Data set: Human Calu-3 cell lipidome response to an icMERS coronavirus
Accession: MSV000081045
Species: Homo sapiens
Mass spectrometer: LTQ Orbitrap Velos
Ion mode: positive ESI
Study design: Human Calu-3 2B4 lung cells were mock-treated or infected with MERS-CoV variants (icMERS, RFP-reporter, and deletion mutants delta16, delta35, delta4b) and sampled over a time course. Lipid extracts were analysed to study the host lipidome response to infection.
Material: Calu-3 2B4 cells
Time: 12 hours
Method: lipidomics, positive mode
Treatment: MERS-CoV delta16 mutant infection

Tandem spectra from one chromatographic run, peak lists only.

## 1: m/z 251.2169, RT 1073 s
strong (>30%): 217.1824 233.1519 235.1729
medium (5-30%): 123.0210 137.0554 151.0244 175.0127 191.2390 193.1645 215.2462 234.2478
weak (<5%): 59.0452 81.0531 95.0929 97.1169 109.0570 117.0581 125.0937 133.0892 134.9715 139.0915 142.0957 147.1091 149.1360 155.0705 156.0756 163.1707 167.1050 183.2198 187.2137 189.1507 194.1305 195.1344 205.1641 209.0171 236.1375

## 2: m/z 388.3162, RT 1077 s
strong (>30%): 269.2696 343.2885 370.3550 371.2592
medium (5-30%): 169.0696 234.2358 236.8204 244.2579 262.1482 274.2979 281.3176 303.3321 307.0437 315.3311 325.3319 327.3190 328.2466 331.1361 332.1758 333.1373 342.2936 346.1007 356.6518 360.0398 365.0406
weak (<5%): 188.1368 222.9436 251.2946 259.1342 263.1860 279.1975 287.1114 311.2743 326.3811 329.2716 345.2863

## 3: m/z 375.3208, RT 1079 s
strong (>30%): 124.9984 135.0263 172.0949 188.0480 319.1501
medium (5-30%): 92.9830 107.0487 109.0686 111.0412 117.0504 142.1009 153.0791 155.1346 170.0258 171.1149 173.2128 187.1338 216.1726 217.1468 291.1986 293.2163 316.1867 320.1897 357.2645 358.3358
weak (<5%): 79.1006 83.0988 96.9839 186.2036 188.9439 263.1338 302.2275 315.2747 317.2841 329.3797 330.1182

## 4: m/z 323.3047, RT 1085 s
strong (>30%): 278.2543 305.2626
medium (5-30%): 123.0772 191.2017 193.1556 261.2453 263.0618 268.2516 277.2959 306.2614 307.2952
weak (<5%): 109.0781 125.1051 137.0610 151.1676 161.1381 167.0856 169.0163 181.1920 207.2424 209.1335 211.2627 212.0468 221.1804 229.1344 231.2407 235.1311 239.1578 243.2411 263.9055 265.2004 267.1533 281.9740 288.2336 291.1497 295.2227

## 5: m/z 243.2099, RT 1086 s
strong (>30%): 145.0437 147.0422 159.0779 161.0685 173.0851 187.1088 201.1272 215.1424
medium (5-30%): 95.0788 109.0612 119.0711 121.0566 123.0977 131.0148 133.0263 135.0289 149.0621 163.1471 175.1762 226.1635
weak (<5%): 81.0699 97.1260 104.9977 107.0492 111.1421 116.9958 177.1271 187.9839 189.1219 207.1956 225.2407

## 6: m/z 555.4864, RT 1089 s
strong (>30%): 278.2219 415.3260
medium (5-30%): 243.2042 261.1966 537.2485 538.4223 539.5639
weak (<5%): 147.1048 149.1352 177.1495 196.1114 201.1364 205.1387 222.2232 237.2633 297.0861 300.2744 309.1985 313.2970 317.2242 329.3171 369.4361 380.4546 381.2740 414.4753 453.2145 473.2809 474.3997 495.3518 496.4007 497.4301 510.2790 511.5729 512.2137 514.2415 547.1694

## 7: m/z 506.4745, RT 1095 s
strong (>30%): 278.2063 279.2484 365.3167 461.2787 488.4632 489.3862
medium (5-30%): 150.0175 153.1109 225.0609 228.1516 244.1934 261.2494 262.1810 322.2290 336.3261 358.2480 363.3343 366.1434 387.2552 391.9557 393.3642 394.2663 410.3260 419.5106 422.2982 424.3882 429.4871 443.4561 447.3077 448.2162 449.2775 450.3073 451.4326 463.4966 470.8291 475.4216

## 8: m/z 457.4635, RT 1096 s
strong (>30%): 228.2322 229.2353 230.2379
medium (5-30%): 372.1417 398.3239
weak (<5%): 119.0273 149.8653 183.1914 199.8871 219.0344 239.7804 245.2403 251.8550 348.3027 415.1710

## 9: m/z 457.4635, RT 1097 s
strong (>30%): 228.1993 229.1691 230.1618
weak (<5%): 439.2799

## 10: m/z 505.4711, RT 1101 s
strong (>30%): 278.2152 364.3997 487.4644 488.3569
medium (5-30%): 228.1909 243.2774 261.1993 370.3063 409.0854 446.7231 447.4780 459.5003 461.7271
weak (<5%): 191.1009 206.8968 237.1758 273.1539 279.0105 287.1625 303.1793 321.2956 362.2362 363.3928 365.3616 377.3304 379.2380 418.2819 419.2294 448.3425 449.2577 450.4425 463.5347 473.4696 474.9531 476.4060 489.3307

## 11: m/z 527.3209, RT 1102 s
strong (>30%): 191.0299 398.1290 454.0920 510.2715
medium (5-30%): 509.3304
weak (<5%): 135.0388 148.9650 341.2964 342.3283 399.1353 401.4043 442.2123 454.7860 467.3739 468.3238 469.5178 484.2204 511.2898

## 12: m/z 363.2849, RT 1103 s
strong (>30%): 363.2857
medium (5-30%): 251.0463 307.1088
weak (<5%): 109.1008 118.1475 123.1161 133.0862 163.1487 195.1239 241.1595 334.7482

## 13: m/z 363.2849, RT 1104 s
strong (>30%): 307.0747 345.2846
medium (5-30%): 195.1058 241.1140 305.3266 308.1450 346.3035
weak (<5%): 109.0858 123.0218 133.1456 137.0859 151.1213 175.2111 177.1320 189.1356 191.2073 193.1032 205.1426 215.1668 235.2664 236.1924 237.1932 239.1935 247.2181 251.1368 257.1741 271.2776 279.2806 286.1122 287.1431 291.2195 293.2207 303.1163 317.3698 321.1483 334.2659

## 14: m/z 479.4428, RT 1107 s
strong (>30%): 250.1650 251.1604 252.1506 461.3839
medium (5-30%): 228.2053 273.0363 340.3316 367.2718 377.3476 391.3379 405.4563 420.4186 421.3674 422.2166 423.2256 435.1568 443.3248 462.4830 463.4458
weak (<5%): 209.1042 267.0760 287.2542 307.2924 317.2757 349.3169 361.3458 363.2083 373.2860 379.3599 398.2754 404.3903 417.4295 434.3118 437.3984 444.2951 451.0376

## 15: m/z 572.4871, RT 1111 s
strong (>30%): 460.3548 557.5063 558.4905
medium (5-30%): 294.8638 306.2942 345.2705 364.2883 418.4322 461.4017 500.4592 501.4662 512.3488 513.4321 555.4071
weak (<5%): 344.2551 365.3814 419.4413 445.3939 476.5263 511.2585 515.5291 554.4190

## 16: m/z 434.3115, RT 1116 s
strong (>30%): 322.9156 376.3068 377.2555 416.2346 417.3794
medium (5-30%): 123.0640 125.0775 209.1666 210.7905 235.0420 257.2250 272.1640 273.1209 290.2602 300.2859 318.3549 321.1569 324.8074 328.2957 336.2248 347.3883 349.8256 360.3821 361.3112 373.2229 374.3736 378.3042 379.1819 388.4665 389.2518 390.3822 391.1254 402.3728 406.4746 418.3705 426.3234

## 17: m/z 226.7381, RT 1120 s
strong (>30%): 191.1432 209.1493
weak (<5%): 81.0874 95.0558 97.1285 109.0910 111.0506 114.0612 121.0100 128.1388 134.9991 139.1028 142.1576 149.1303 156.1703 167.1565 170.2165 192.2315 208.2174 210.2122

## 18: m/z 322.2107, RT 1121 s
strong (>30%): 322.2114
weak (<5%): 100.0899 279.9326 305.2496

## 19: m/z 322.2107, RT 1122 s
strong (>30%): 304.2646 305.2581
medium (5-30%): 109.1023 123.0417 163.0222 180.1494 201.0852 209.2236 211.1380 221.1651 224.2157 235.1656 245.1392 261.2213 262.1909 263.2687 266.2596 277.1311 280.2674 286.0576 287.2067 306.1476
weak (<5%): 97.0292 135.0668 142.1751 151.0699 166.0945 171.0815 194.2352 222.1258 231.1104 241.0591 252.2595 265.2007 295.1632 307.3412

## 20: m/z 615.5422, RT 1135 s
strong (>30%): 476.5351 503.4986
medium (5-30%): 477.4819 502.5255 504.5042
weak (<5%): 140.0751 364.3479 390.3838 416.3591 461.5103 475.7885 486.4856 555.5599 557.4371 597.4877 598.5022

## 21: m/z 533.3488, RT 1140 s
strong (>30%): 392.2621 488.2941
medium (5-30%): 391.3628 413.3530 432.3282 473.4363 487.5919 515.4611 516.3290 524.9981
weak (<5%): 133.1196 181.0298 269.7760 277.1171 305.0185 313.2417 337.1715 353.3180 355.2298 375.1629 377.3086 415.3574 419.2319 431.2842 434.4718 436.3198 448.4285 450.5452 456.3616 457.4184 459.4854 475.3001 477.2192 489.4386 497.5319 505.4532

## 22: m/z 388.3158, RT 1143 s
strong (>30%): 370.3499 371.2633
medium (5-30%): 97.0575 127.1189 192.9810 227.1881 259.1473 267.2260 304.2720 315.3580 323.2364 325.2460 328.2658 331.1645 332.2179 333.2006 343.1672 347.1027 353.3343 380.3896
weak (<5%): 125.0328 149.1174 163.0058 184.0087 192.1740 202.1854 205.0715 234.2690 255.0535 269.1417 277.3095 305.3007 307.2797 335.2764 344.1534 350.7043

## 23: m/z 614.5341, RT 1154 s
strong (>30%): 502.5008
medium (5-30%): 460.4560 475.4595 476.4771 501.5081 503.4833
weak (<5%): 140.0496 363.3905 389.3796 415.3748 542.6771 596.6020 597.5864 599.5841

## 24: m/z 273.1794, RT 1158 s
strong (>30%): 135.0612 203.1771 217.1622 255.1911
medium (5-30%): 101.0975 105.0138 109.0386 117.0058 119.0333 123.1230 125.0832 149.0656 151.0865 159.1280 161.0789 163.1312 168.9225 173.1561 175.2000 177.2090 185.1463 189.1840 199.1924 213.1429 215.1566 227.2030 229.2511 231.2911 245.2040 256.2226
weak (<5%): 187.0352

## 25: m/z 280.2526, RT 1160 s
strong (>30%): 245.1855 263.2067
medium (5-30%): 262.2273
weak (<5%): 111.1388 149.0994 151.0638 156.1618 161.1667 163.0581 164.1405 165.0681 166.1191 168.0594 170.1932 175.0035 178.1913 179.2006 182.2097 184.1410 192.1480 195.1318 196.1078 198.1573 205.1273 206.1443 210.2360 223.2396 224.2595 243.1686 244.2471 263.9875

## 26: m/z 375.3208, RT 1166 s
strong (>30%): 142.0420 154.9804 172.0756 188.0746 217.1237 319.0801 357.2587
medium (5-30%): 107.1008 109.1219 122.9774 124.9945 135.0214 137.1634 149.0344 153.0957 163.1085 170.1022 171.0218 173.1537 187.0126 216.0909 261.2108 293.2984 302.2106 315.3052 316.1779 329.2863 330.1659 334.2043 339.3698 347.3372 358.2996
weak (<5%): 93.0903 97.1305 247.2418 291.2360

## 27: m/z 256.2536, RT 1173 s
strong (>30%): 221.1949 239.2117
medium (5-30%): 219.2420 220.2485 238.2439
weak (<5%): 109.1201 111.0218 114.0933 123.0147 124.0816 129.1181 130.0397 136.0941 137.0822 138.1082 139.0975 141.0773 143.0793 144.0567 150.0764 151.0982 157.1577 158.1155 164.1565 165.0869 171.1175 172.1300 185.1562 186.1647 199.1723 200.1660 239.9048

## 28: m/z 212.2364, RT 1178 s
strong (>30%): 177.0917 195.0876
weak (<5%): 81.0487 95.0908 97.0439 111.0483 114.0770 121.0929 128.0557 135.0575 137.0650 142.1385 153.0916 156.0265 194.1877 195.8829

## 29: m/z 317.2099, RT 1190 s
strong (>30%): 135.0428 191.0421 289.1366 299.2295
medium (5-30%): 121.0983 123.0655 125.0682 137.0903 149.0728 152.9933 163.0605 175.0952 187.1328 189.1426 195.1332 201.1755 205.1981 233.0939 241.1617 243.1613 259.2131 261.2169 271.2246 273.2765 274.1244 281.2228 285.2349 290.2092 300.3614
weak (<5%): 173.2084 206.0315 215.1329 229.2047 231.2763 245.9870

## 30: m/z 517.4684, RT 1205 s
strong (>30%): 459.2772 499.5208 517.4616
medium (5-30%): 184.0496 237.1607 238.2354 317.3943 327.1849 399.4097 429.4916 431.3514 433.2260 436.4193 443.3369 457.3659 458.3742 460.2088 461.3797 471.4560 481.4789 500.4932 508.2104
weak (<5%): 183.1107 227.1747 263.1078 264.1906 269.1967 278.2999 295.1734 306.3835 309.3528 391.9908 445.3552 475.3927 487.2482 501.7310

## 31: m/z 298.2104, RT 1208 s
strong (>30%): 280.2780
medium (5-30%): 239.2089 263.2613 281.3276
weak (<5%): 95.0656 109.0590 111.0760 125.1256 137.1484 152.1367 155.2031 170.1709 197.0069 200.1686 224.2561 235.2918 240.1244 256.2791 261.7587 282.1799

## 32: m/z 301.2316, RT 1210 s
strong (>30%): 301.2352
medium (5-30%): 140.1439 217.1217 245.1526 283.2811
weak (<5%): 135.0812 141.1189 146.0525 161.0859 243.2282 278.1977 283.2067

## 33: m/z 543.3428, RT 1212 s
strong (>30%): 485.2740 487.2206 525.4631
medium (5-30%): 215.1446 283.3066 284.2626 316.2316 483.1763 486.2687 507.3123 508.3259 513.3252 526.5342 528.5250 535.1902
weak (<5%): 315.2198 334.3673 349.3727 355.1860 357.2757 395.1951 401.1877 421.3702 423.4074 425.3190 427.3660 430.4971 431.3746 435.3643 452.2693 458.2222 459.2991 479.1141 482.4325 488.2497 496.4409

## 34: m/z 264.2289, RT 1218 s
strong (>30%): 247.1851
medium (5-30%): 95.0291 123.0570 135.1128 137.0842 149.1229 151.1365 163.1274 195.1583 205.1320 206.0889 207.0560 249.1838
weak (<5%): 81.0525 83.1186 97.0393 109.0307 111.0883 125.1152 139.0816 165.0933 167.1292 177.0510 181.0172 189.1434 191.0684 193.1883 208.0448 209.1184 219.1237 221.1754 223.2449 229.2729 231.1852 237.2395 248.2246

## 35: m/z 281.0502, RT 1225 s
strong (>30%): 281.0508
weak (<5%): 109.1013 123.1168 245.2267 246.2295 263.2365 264.2404 265.0193

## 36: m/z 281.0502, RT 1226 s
strong (>30%): 245.1991 263.2595 264.2466
medium (5-30%): 149.1175 179.2315 183.2185 221.2253 223.1543 235.2514 246.2766
weak (<5%): 97.0633 98.1013 109.0750 125.0240 137.0737 139.1050 143.1321 153.1395 154.1773 155.1130 157.1624 161.1383 167.1308 169.0684 171.1641 180.2199 181.2119 189.2202 192.1908 197.2503 205.2001 207.2055 211.2414 220.1815 237.1985 265.1659

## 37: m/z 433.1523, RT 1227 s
strong (>30%): 335.1557 377.0609
medium (5-30%): 215.0726 223.0504 244.9865 271.1546 279.0461 321.0005
weak (<5%): 147.0359 158.9760 187.0679 226.9158 241.1648 322.9638 334.3532 378.0917 415.3792 416.2843

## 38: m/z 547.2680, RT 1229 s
strong (>30%): 491.1464 529.4523 530.4128
medium (5-30%): 164.9453 221.0624 297.3433 304.2328 306.3481 311.1741 365.2437 435.3760 441.4954 443.4074 459.4513 471.3457 475.3141 484.3770 487.4347 488.1657 489.4068 500.5076 502.6563 511.8249 525.4319 538.8934
weak (<5%): 265.1404 290.2585 334.3557 353.2779 377.3391 392.4439 396.2278 465.2579 466.1379 504.2914 515.5572

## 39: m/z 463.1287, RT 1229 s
strong (>30%): 91.0777 102.9204 128.9524 138.9719 156.1192 164.1464 165.0897 243.7613 267.2294 284.7570 295.1938 368.9054 379.3559 428.8163

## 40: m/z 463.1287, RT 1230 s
strong (>30%): 445.4549 446.2331
medium (5-30%): 179.2139 193.0862 196.9751 208.9618 255.1176 293.1401 295.2640 309.3117 333.3269 376.3563 378.4180 387.4608 403.2619 405.3118 417.3162 419.3927 420.2289 427.3918 433.2217 444.3132
weak (<5%): 177.0850 183.1953 265.2243 283.3268 305.1085 319.2140 321.2619 335.2089 337.1746 354.1869 363.3466 375.3765 406.1970 413.4107
